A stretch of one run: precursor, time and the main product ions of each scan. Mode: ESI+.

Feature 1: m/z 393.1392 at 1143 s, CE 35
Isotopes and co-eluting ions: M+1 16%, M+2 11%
356.928/100
375.087/85
346.930/58
331.181/32
329.039/30
374.318/9
230.968/9
149.085/5
383.385/4
127.090/4
349.083/4
339.118/4
311.209/3
351.815/3
253.101/2
150.144/2
173.175/2
332.905/1

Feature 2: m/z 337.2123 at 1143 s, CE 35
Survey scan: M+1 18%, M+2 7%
182.086/100
250.159/100
136.122/97
208.172/49
162.110/45
165.160/40
232.139/27
278.198/21
291.263/15
319.308/13
119.112/7
147.140/6
180.151/4
328.226/4
293.217/4
309.115/3
144.118/2
106.938/2

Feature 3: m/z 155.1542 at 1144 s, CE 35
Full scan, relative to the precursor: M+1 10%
73.083/100
113.985/15
137.000/1
97.076/1
111.014/1
109.077/1

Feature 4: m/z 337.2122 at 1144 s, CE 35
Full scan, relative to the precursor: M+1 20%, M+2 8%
136.129/100
182.146/96
250.224/83
208.185/48
162.055/43
165.117/34
278.214/21
291.257/11
319.095/8
328.052/6
119.080/5
146.984/5
180.151/5
123.037/3
173.200/2
107.069/2
164.174/2
296.142/2

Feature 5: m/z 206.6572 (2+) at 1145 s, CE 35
130.078/100
224.236/77
126.116/14
240.221/8
225.236/8
173.300/7
341.297/6
131.123/6
283.128/2
72.094/2
191.200/2
165.011/1
188.131/1
241.260/1
342.430/1

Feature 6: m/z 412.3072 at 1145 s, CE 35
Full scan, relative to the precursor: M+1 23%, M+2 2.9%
353.246/100
325.326/8
283.264/5
255.300/1

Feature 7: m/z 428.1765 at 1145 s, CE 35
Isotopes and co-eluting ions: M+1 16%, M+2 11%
392.939/100
375.077/9
356.767/5
410.810/3
409.875/2
248.825/2
253.196/1
328.755/1
346.973/1
367.802/1

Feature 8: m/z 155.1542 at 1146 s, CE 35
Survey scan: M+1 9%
73.032/100
113.979/13
97.080/1
113.019/1

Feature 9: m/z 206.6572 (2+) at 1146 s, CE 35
130.101/100
224.212/83
126.140/14
240.227/11
173.241/9
225.242/7
341.277/7
131.095/5
191.112/2
283.189/2
72.180/2
188.149/1
342.456/1

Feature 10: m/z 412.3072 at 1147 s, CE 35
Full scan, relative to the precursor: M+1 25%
353.237/100
325.390/8
283.293/4
255.216/1

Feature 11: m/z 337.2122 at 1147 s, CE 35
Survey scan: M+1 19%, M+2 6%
250.241/100
136.182/99
182.134/92
208.122/54
162.141/37
165.136/37
319.125/30
278.164/21
232.168/21
328.152/9
126.081/9
291.163/8
147.169/6
119.091/6
293.041/6
277.188/4
294.997/4
309.160/4

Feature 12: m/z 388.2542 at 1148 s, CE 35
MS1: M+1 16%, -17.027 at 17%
371.182/100
378.806/33
379.681/11
364.700/2
372.964/1
355.091/1
373.781/1

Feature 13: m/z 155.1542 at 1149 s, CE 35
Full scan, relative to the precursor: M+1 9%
73.063/100
113.952/19
74.105/3
137.066/2
111.036/2
97.044/2
139.048/1

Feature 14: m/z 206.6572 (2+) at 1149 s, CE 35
130.063/100
224.201/76
126.188/15
225.179/8
173.225/8
240.207/8
131.114/7
341.281/6
191.141/4
283.122/2
165.104/2
188.121/2
72.128/1
241.296/1

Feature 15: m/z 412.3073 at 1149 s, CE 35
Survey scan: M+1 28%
353.258/100
325.296/8
283.184/7
255.319/1

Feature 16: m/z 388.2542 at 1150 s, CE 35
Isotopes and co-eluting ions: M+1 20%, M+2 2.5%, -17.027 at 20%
371.164/100
378.664/19
377.788/4
373.800/2
373.041/2
365.709/2
357.010/1
328.186/1
364.959/1
327.335/1
351.914/1
355.083/1
346.976/1
352.953/1
341.926/1

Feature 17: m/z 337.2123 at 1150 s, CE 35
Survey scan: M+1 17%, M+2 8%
250.200/100
136.172/98
319.089/76
182.159/72
162.070/44
208.128/40
273.153/26
165.180/22
278.233/21
291.192/18
295.161/17
260.990/15
319.923/14
309.070/13
296.009/13
232.170/10
327.903/9
147.190/8

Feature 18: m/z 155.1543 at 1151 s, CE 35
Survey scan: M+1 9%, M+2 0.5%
73.108/100
113.886/66
139.095/12
110.948/6
96.990/5
137.137/5
109.054/4
146.056/3
115.052/3
112.060/2
93.061/2
127.094/2
125.890/2
95.014/1
136.111/1

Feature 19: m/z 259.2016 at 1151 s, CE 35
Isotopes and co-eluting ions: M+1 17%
100.100/100
218.065/1
241.154/1

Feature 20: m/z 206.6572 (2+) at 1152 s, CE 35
130.062/100
224.207/77
126.251/15
225.282/11
240.250/10
191.015/10
131.076/9
341.272/8
173.268/7
188.011/6
165.124/5
189.148/5
151.176/3
116.167/2
283.239/2
179.116/2
197.263/2
178.249/2

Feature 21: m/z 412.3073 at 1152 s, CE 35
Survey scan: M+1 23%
353.316/100
283.158/13
325.282/11
394.051/4
394.951/2
402.813/2
255.164/2
231.040/1

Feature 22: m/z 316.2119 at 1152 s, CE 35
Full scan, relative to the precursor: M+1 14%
102.102/100
123.136/24
184.185/8
128.163/4
255.195/3
298.047/3
133.061/3
115.023/3

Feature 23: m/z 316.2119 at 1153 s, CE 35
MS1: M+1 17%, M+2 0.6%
102.114/100
184.189/6
255.169/5
115.104/4
298.176/3
124.095/3
133.022/3
297.127/3
299.141/2
270.172/1
279.117/1
280.210/1

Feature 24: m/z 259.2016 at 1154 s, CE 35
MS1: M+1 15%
100.107/100
241.124/2
217.770/2

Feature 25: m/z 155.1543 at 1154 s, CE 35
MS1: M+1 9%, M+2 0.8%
113.979/100
73.103/81
110.984/11
97.027/11
137.139/4
93.083/4
145.925/3
95.117/2
126.063/1
129.063/1

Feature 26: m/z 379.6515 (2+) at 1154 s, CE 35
370.818/100
370.064/64
365.782/45
319.348/24
365.032/19
318.451/14
356.817/12
310.342/8
309.497/7
355.981/6
320.223/5
305.376/3
335.121/3
519.122/3
347.721/3
361.223/3
220.217/2
593.394/2

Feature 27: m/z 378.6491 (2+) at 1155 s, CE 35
369.594/100
364.799/55
319.255/33
318.264/29
370.217/24
355.789/19
199.179/15
309.245/11
177.192/7
149.090/7
320.235/7
336.996/5
309.872/5
360.069/5
181.218/5
519.266/4
361.105/4
591.259/3

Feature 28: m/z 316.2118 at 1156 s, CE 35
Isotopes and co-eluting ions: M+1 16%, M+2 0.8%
102.103/100
123.154/22
184.130/7
128.149/5
115.017/5
297.228/4
103.087/4
255.112/3
133.061/3
298.173/3
130.131/3
299.138/3
270.327/3
124.123/2
185.233/2
271.128/1
279.293/1
273.926/1

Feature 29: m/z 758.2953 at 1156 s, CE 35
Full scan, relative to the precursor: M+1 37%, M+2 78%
740.269/100
637.283/94
636.412/36
619.197/30
739.331/27
635.236/16
722.337/15
617.244/12
618.247/11
609.227/11
591.215/9
482.310/7
593.247/6
474.284/6
730.160/6
712.385/5
738.095/5
472.304/4

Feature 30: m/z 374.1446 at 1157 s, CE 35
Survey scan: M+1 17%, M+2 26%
195.036/100
314.384/38
177.154/35
315.309/13
211.843/6
339.083/5
313.715/5
356.847/5
244.240/5
364.693/4
356.038/4
338.239/3
180.070/3
364.024/2
310.301/2
328.905/2
329.692/1
145.103/1

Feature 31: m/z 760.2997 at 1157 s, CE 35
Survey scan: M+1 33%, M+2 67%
639.321/100
742.307/99
638.464/54
741.450/35
621.330/27
637.190/25
619.332/18
611.099/13
740.294/12
724.399/11
620.247/10
593.244/7
714.461/7
483.948/7
591.326/6
474.288/6
636.010/6
456.306/5

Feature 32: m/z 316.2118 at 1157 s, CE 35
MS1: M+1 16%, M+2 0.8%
102.055/100
103.097/48
299.173/26
123.151/23
124.084/21
275.786/11
185.169/9
133.040/5
271.195/5
114.966/4
129.124/4
281.212/4
308.080/4
256.136/3
300.264/3
206.133/3
301.065/3
245.222/3

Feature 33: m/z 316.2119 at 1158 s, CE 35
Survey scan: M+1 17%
102.102/100
123.126/23
297.074/9
298.048/6
184.191/6
129.987/5
115.098/5
128.121/5
270.338/4
280.130/3
255.184/3
132.984/3
298.999/3
273.714/3
279.088/2
124.131/2
275.146/2
260.113/1

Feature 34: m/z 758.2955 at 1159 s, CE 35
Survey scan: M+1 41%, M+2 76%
740.232/100
637.232/93
619.210/31
636.262/27
635.164/19
739.251/17
722.354/15
609.234/14
617.228/10
712.207/8
618.168/8
474.264/7
738.334/7
591.323/7
482.337/6
730.057/6
593.104/5
472.157/5

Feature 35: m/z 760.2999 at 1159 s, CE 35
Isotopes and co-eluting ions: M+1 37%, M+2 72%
742.251/100
639.196/87
638.255/35
619.259/20
741.202/20
724.398/17
621.304/17
637.199/17
740.191/12
593.089/10
611.295/10
636.383/9
474.175/9
620.305/7
484.157/7
714.367/6
723.333/6
618.383/5

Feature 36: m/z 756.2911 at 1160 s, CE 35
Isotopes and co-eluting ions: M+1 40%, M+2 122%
635.198/100
738.218/74
617.227/32
720.263/15
472.252/9
607.142/9
589.325/7
710.228/7
480.184/6
591.199/5
498.165/4
398.164/3
573.082/3
728.001/3
519.231/3
692.299/2
261.158/2
454.248/2

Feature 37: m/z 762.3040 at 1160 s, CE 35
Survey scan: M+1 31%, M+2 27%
641.220/100
744.356/92
640.200/31
639.281/31
743.353/29
621.417/22
742.241/15
623.214/14
613.257/14
620.707/12
593.385/11
726.400/9
476.350/9
724.364/8
638.349/8
716.258/7
504.132/7
734.336/6

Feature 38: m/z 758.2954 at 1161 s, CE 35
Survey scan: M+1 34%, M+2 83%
637.227/100
635.146/97
740.297/82
738.256/75
739.417/53
636.247/52
619.322/35
741.290/35
617.222/31
638.295/28
618.298/14
720.325/13
722.348/12
591.222/11
607.321/11
472.288/10
609.306/10
620.264/10

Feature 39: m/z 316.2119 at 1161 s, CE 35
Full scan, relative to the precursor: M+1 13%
102.112/100
298.037/14
270.271/8
274.929/5
299.232/4
130.075/4
133.004/4
205.182/3
307.294/3
255.274/3
260.174/3
280.160/2
253.094/2
288.287/2
287.229/2
243.757/2
271.149/2
252.215/1

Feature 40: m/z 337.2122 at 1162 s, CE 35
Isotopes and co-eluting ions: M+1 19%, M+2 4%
136.142/100
250.136/73
182.166/61
291.185/52
232.167/50
318.979/48
165.087/36
190.131/24
162.163/12
328.145/10
323.288/9
208.097/9
320.091/9
278.250/9
293.148/7
147.089/6
119.049/6
295.983/6

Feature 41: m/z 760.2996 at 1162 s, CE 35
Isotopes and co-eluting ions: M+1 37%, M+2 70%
639.202/100
742.306/73
638.210/28
741.369/25
621.282/23
619.266/18
637.225/17
620.517/12
610.975/9
740.448/9
484.247/9
724.273/8
595.342/7
636.497/7
474.241/6
592.786/6
593.387/6
732.264/5

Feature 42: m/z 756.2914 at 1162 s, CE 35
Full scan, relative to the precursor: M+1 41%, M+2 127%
635.135/100
738.317/59
617.172/36
720.180/14
591.062/11
607.245/10
710.214/10
472.239/9
737.703/8
589.179/8
480.247/7
454.225/4
573.294/3
728.305/3
498.068/2
398.215/2
692.181/1
426.465/1

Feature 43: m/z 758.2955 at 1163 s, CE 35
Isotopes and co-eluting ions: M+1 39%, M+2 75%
635.150/100
637.228/96
740.259/77
738.193/64
636.274/48
638.181/36
617.307/31
741.322/31
739.247/31
619.271/25
591.274/15
618.304/14
609.148/13
607.189/12
620.297/11
722.308/11
472.200/11
474.253/10

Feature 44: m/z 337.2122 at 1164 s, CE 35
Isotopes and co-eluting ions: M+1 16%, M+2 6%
136.067/100
250.105/83
291.277/70
319.198/66
182.095/52
232.214/40
165.112/33
278.262/22
328.026/18
162.145/14
189.997/14
295.319/12
321.971/12
147.190/12
323.167/11
309.192/9
296.050/9
208.196/8

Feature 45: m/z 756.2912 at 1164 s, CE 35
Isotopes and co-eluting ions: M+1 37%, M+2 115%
635.121/100
738.226/76
617.321/40
607.300/13
589.271/11
591.202/11
480.169/9
710.248/8
720.337/8
728.247/6
472.330/5
573.383/2
454.250/2
498.188/2
398.323/2
519.213/2
444.390/2
739.292/1

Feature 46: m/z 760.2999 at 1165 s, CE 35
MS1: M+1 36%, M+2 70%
639.181/100
742.292/67
621.251/28
636.986/28
741.495/27
638.170/26
619.226/21
611.343/12
724.177/11
740.159/11
714.335/9
593.202/9
620.166/8
591.185/7
474.277/5
476.396/5
502.254/4
732.391/4

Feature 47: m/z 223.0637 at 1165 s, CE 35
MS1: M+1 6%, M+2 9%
207.079/100
209.151/11
205.088/3
195.101/3

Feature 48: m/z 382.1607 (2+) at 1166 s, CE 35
338.241/100
339.214/18
366.856/9
367.866/6
371.847/5
278.226/5
373.053/4
373.883/2
320.345/2
162.126/2
357.733/2
368.769/2
364.118/2
370.798/1
340.968/1
296.207/1
358.585/1
365.077/1

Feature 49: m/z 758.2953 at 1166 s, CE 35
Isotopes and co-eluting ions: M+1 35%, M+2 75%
637.308/100
740.237/79
636.479/33
619.380/25
739.282/16
635.129/15
722.336/13
609.203/13
618.621/12
474.033/11
617.106/11
591.244/10
712.340/9
593.324/8
472.152/6
589.212/6
482.177/4
500.059/4

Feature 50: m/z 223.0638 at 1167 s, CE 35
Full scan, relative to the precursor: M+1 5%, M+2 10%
207.083/100
209.080/10
205.028/3
195.064/2
207.783/1

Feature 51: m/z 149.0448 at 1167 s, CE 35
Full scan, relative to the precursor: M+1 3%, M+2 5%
133.038/100
121.083/4
131.051/3
107.120/1

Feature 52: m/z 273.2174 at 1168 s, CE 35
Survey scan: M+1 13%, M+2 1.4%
186.161/100
227.231/48
168.172/45
130.131/43
86.062/30
255.116/14
112.128/9
231.988/5
196.041/4
214.142/3
245.174/2
250.175/2
258.934/1
88.114/1
215.265/1

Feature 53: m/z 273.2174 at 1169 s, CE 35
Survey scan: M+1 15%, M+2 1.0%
186.144/100
130.047/42
227.256/41
168.178/35
86.082/27
132.142/16
255.085/14
187.177/13
196.199/13
214.061/10
230.794/10
232.088/8
256.135/7
228.198/7
169.207/6
112.147/5
138.069/4
131.156/3

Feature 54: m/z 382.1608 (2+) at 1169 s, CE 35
338.250/100
372.866/8
367.733/7
278.276/4
162.075/2
373.824/2
371.868/2
358.858/2
296.335/2
339.369/1
340.950/1
364.038/1

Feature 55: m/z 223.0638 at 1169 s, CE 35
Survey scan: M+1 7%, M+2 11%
207.060/100
209.048/11
195.118/2
205.243/2
208.023/1

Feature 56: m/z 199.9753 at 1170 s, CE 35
159.028/100
74.068/7
176.840/3
100.084/3
182.122/1

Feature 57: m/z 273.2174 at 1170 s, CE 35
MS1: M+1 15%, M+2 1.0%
187.182/100
228.180/64
186.151/50
196.211/47
169.200/46
130.036/46
255.982/35
86.110/24
168.052/19
132.118/18
233.035/16
133.051/13
266.146/9
211.073/8
228.955/8
256.878/6
265.177/5
251.046/4

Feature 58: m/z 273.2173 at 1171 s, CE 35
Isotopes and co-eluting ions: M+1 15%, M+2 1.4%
186.117/100
130.044/48
227.237/42
168.074/31
132.169/21
187.212/11
255.176/9
228.270/9
112.057/9
169.032/5
214.226/5
196.166/4
232.064/4
230.951/4
256.225/3
254.144/3
131.129/3
87.108/2

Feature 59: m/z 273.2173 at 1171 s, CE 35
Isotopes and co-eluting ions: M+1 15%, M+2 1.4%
187.203/100
186.148/38
169.135/37
196.113/37
130.080/36
256.105/30
131.159/27
232.857/15
257.176/7
265.924/6
251.155/4
213.946/4
211.075/4
246.162/4
229.271/3
159.064/3
197.229/3
215.159/3

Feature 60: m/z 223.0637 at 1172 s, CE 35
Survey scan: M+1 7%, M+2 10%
207.075/100
209.046/11
195.172/3
205.155/2
207.985/2

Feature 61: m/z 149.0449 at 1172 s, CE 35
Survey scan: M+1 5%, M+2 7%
132.991/100
121.111/5
131.125/2

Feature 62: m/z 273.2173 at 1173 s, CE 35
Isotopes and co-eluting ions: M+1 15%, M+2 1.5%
186.122/100
168.100/42
227.218/41
130.037/38
132.150/20
255.151/18
228.259/10
187.203/10
230.977/10
256.219/9
112.113/9
196.138/9
254.058/8
232.003/6
233.001/3
138.088/3
172.088/3
265.140/3

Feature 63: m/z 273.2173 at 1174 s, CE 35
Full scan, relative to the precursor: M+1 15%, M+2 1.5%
256.152/100
228.152/88
187.174/83
196.138/73
232.883/59
169.144/58
186.182/48
130.099/37
168.110/24
211.153/16
229.097/15
133.169/10
257.071/9
132.106/8
229.990/7
203.109/7
246.026/7
112.140/6

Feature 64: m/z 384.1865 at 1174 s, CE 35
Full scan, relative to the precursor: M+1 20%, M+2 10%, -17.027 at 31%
366.762/100
365.941/23
374.842/12
334.775/10
340.297/9
249.075/8
316.727/7
342.796/4
373.920/3
347.929/3
338.154/2
312.146/2
370.057/2
364.138/2
376.064/2
351.008/2
363.249/2
247.834/1

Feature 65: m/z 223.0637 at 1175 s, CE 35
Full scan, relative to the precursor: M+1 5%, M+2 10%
207.101/100
209.008/10
205.186/3
195.182/2
208.209/1

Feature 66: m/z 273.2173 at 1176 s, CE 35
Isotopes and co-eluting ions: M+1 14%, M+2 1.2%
186.135/100
227.111/63
256.161/62
168.179/50
255.142/49
130.116/46
254.117/31
228.161/27
230.946/26
231.927/22
137.920/18
233.039/17
211.025/10
229.129/7
262.747/7
230.158/6
245.073/4
244.109/4

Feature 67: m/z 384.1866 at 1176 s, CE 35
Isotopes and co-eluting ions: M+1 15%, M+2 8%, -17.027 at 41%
366.790/100
366.093/40
248.889/10
334.654/7
340.271/7
369.158/7
317.085/5
364.892/3
316.252/3
342.667/3
361.847/3
348.271/2
363.163/2
339.290/2
361.154/2
350.947/2
360.395/1
311.854/1

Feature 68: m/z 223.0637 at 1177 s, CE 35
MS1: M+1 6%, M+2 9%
207.049/100
209.073/12
205.109/3
195.203/2

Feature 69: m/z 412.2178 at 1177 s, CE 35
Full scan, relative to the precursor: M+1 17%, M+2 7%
271.087/100
249.047/90
316.976/62
353.343/61
273.219/45
283.173/36
366.710/30
394.026/20
334.967/18
316.330/16
325.318/16
299.170/11
393.373/11
394.930/10
195.054/9
253.212/7
389.782/7
377.111/7

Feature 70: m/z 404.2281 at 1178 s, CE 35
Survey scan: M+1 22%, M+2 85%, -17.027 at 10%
224.912/100
386.709/35
368.992/19
385.996/13
333.160/11
350.923/10
385.331/8
207.216/7
368.044/7
247.140/6
205.044/5
381.860/4
315.037/4
393.710/4
394.819/4
229.129/4
359.153/3
361.124/3

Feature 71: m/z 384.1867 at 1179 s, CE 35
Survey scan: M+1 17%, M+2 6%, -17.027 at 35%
366.698/100
374.836/22
334.653/10
248.860/9
365.836/8
373.873/8
340.323/7
368.830/5
375.670/4
342.797/4
369.909/3
365.043/3
311.980/3
361.663/2
321.702/2
370.726/2
339.194/2
328.209/2

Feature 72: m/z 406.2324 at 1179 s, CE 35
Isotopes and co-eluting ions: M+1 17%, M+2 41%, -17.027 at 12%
227.116/100
396.783/54
387.876/48
388.749/43
371.177/32
335.141/28
350.857/26
333.009/25
365.962/22
397.843/21
249.146/18
382.713/18
224.845/16
362.251/15
189.218/14
207.102/14
209.202/13
353.050/12

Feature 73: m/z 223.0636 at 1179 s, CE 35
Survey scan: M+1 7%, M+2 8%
207.083/100
209.066/12
205.125/3
195.138/2

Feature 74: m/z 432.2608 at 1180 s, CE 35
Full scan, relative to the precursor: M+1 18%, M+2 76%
415.218/100
224.932/5
414.061/4
303.303/4
207.223/4
423.013/2
285.139/2
397.158/1

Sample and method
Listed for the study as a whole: Physcomitrium patens, blank sample
MS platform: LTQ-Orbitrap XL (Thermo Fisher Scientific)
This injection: organism: Physcomitrium patens; treatment: 18O treatment; tissue: gametophore
Study: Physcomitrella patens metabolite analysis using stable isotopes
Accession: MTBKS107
